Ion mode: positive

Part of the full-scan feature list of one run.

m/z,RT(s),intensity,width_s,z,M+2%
848.540,636,3.1e5,1,1,-
850.551,636,2.5e5,1,1,8
876.569,636,1.3e5,1,-,-
822.529,636,1.0e5,1,1,-
247.167,636,9.9e4,1,-,-
874.552,636,9.2e4,2,-,-
798.543,636,8.2e4,1,-,-
878.579,636,7.2e4,1,-,-
230.141,636,6.8e4,2,-,-
349.184,636,6.7e4,2,1,-
305.158,636,4.2e4,2,1,-
780.551,636,1.9e6,2,1,-
782.565,636,1.5e6,2,1,-
808.581,636,8.2e5,2,1,-
806.567,636,8.2e5,2,1,-
754.537,636,3.4e5,2,1,23
832.579,636,3.3e5,1,1,28
768.580,636,2.2e5,2,1,-
804.552,636,1.9e5,2,1,-
766.571,636,6.9e4,2,1,-
780.835,636,5.8e4,1,-,-
830.564,636,5.8e4,3,1,-
836.608,636,4.9e4,2,1,-
782.851,636,4.2e4,1,-,-
728.523,636,4.2e4,2,1,-
760.585,636,1.8e6,2,1,-
786.600,636,9.4e5,2,1,-
810.596,636,8.9e5,2,1,14
703.573,636,8.6e5,2,1,8
214.918,636,3.6e5,2,1,-
746.594,636,2.9e5,2,1,12
758.849,636,1.1e5,2,-,-
239.966,636,6.2e4,2,-,-
344.875,636,5.8e4,1,-,-
770.607,636,5.5e4,2,1,-
198.939,636,4.1e4,2,-,-
760.865,636,4.0e4,1,-,-
758.567,636,3.4e6,2,1,-
732.555,636,5.5e5,2,1,16
788.615,636,5.2e5,2,1,-
398.762,636,2.8e5,2,2,-
478.330,636,2.5e5,2,1,5
371.266,636,2.0e5,2,2,-
399.768,636,1.7e5,2,2,-
411.769,636,1.1e5,2,2,-
744.588,636,1.1e5,2,1,-
772.609,636,1.1e5,2,1,86
504.344,636,9.4e4,2,1,-
412.777,636,9.0e4,2,2,-
813.679,636,7.6e4,2,-,-
706.537,636,7.0e4,2,1,-
413.785,636,6.1e4,2,2,-
319.195,636,6.1e4,2,1,-
184.073,636,5.8e4,2,-,-
424.776,636,5.4e4,2,-,-
724.519,636,5.2e4,2,-,-
506.359,636,5.1e4,2,1,-
750.535,636,4.9e4,2,1,38
814.635,636,4.7e4,2,-,-
392.779,636,4.6e4,2,-,-
805.553,636,3.9e4,2,-,-
784.580,637,1.2e6,2,1,-
139.987,637,3.0e5,2,1,35
385.754,637,5.4e4,2,2,-
230.889,637,5.0e4,2,-,-
271.916,637,4.8e4,2,-,-
98.961,637,5.7e4,3,-,-
137.987,637,9.1e4,5,1,-
96.961,637,5.6e4,8,-,-
124.087,638,6.4e4,5,-,-
172.957,638,4.8e4,3,-,-
142.976,639,4.7e4,9,-,-
128.951,640,2.0e5,41,-,-
89.507,640,4.2e4,20,-,-
158.962,641,9.6e4,14,-,-
125.987,641,2.5e5,18,-,-
130.967,642,3.2e5,14,-,-
97.991,643,7.3e4,15,-,-
113.964,654,4.4e5,38,1,-
154.989,655,7.6e4,31,1,-
214.919,660,1.1e6,1,-,-
84.960,660,9.0e5,1,-,-
232.930,660,1.0e5,1,-,-
298.044,660,8.7e4,1,-,-
279.095,660,6.0e4,1,1,-
141.960,660,3.3e5,40,-,-
182.985,660,4.9e4,26,-,-
214.919,690,1.0e6,1,1,-
84.959,690,9.5e5,1,-,-
344.879,690,2.0e5,2,-,-
298.044,690,1.1e5,1,-,-
232.930,690,9.9e4,1,-,-
236.070,690,4.0e4,13,1,-
236.070,710,4.0e4,8,-,-
236.073,712,3.9e4,3,-,-
